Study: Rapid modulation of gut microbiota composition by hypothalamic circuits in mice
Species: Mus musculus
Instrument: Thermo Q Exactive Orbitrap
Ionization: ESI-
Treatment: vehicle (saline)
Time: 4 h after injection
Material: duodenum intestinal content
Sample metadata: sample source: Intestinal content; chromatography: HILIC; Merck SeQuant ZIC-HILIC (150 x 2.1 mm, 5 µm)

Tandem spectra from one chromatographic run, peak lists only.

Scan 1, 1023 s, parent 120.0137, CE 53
MZ = 61.9884,81.8326,63.9142,76.3623,63.9175
I = 999,103,91,87,73

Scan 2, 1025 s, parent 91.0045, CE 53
MZ = 52.4569,53.6353
I = 999,996

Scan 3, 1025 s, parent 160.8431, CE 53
MZ = 160.8435,128.4819,89.8116,124.8070,90.5619,105.0905,70.2949,57.3006
I = 999,37,31,30,28,28,25,23

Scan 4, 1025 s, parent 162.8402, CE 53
MZ = 162.8405,61.9882,91.9912,134.1396
I = 999,32,26,19

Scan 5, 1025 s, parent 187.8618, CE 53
MZ = 61.9884,141.8694,159.8798,187.8622,100.1152
I = 999,696,559,93,20

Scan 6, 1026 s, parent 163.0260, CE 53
MZ = 107.5913,50.6793
I = 999,953

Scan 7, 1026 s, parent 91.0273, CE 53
MZ = 62.4801
I = 999

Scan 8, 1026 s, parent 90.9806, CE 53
MZ = 83.5540,69.6824,83.4539,54.3374,81.7736,55.5958,61.6209,51.0156,50.2802
I = 999,969,961,934,869,809,787,779,697

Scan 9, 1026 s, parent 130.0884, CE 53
MZ = 61.9883,130.0891,100.5670,55.2400,57.0216,54.6995,123.3289,66.8683,95.5899,88.8265,50.1956
I = 999,144,64,59,58,56,55,55,51,51,50

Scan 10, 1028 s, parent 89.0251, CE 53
MZ = 89.0252,87.0094,71.0140,81.2327,81.2034,55.2008
I = 999,33,31,18,17,15

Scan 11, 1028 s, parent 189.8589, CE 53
MZ = 61.9883,143.8665,161.8770,91.9923,189.8586
I = 999,505,313,75,33

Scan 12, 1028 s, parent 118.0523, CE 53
MZ = 74.0249,72.0093,118.0522,91.9902,74.0329
I = 999,572,442,279,243
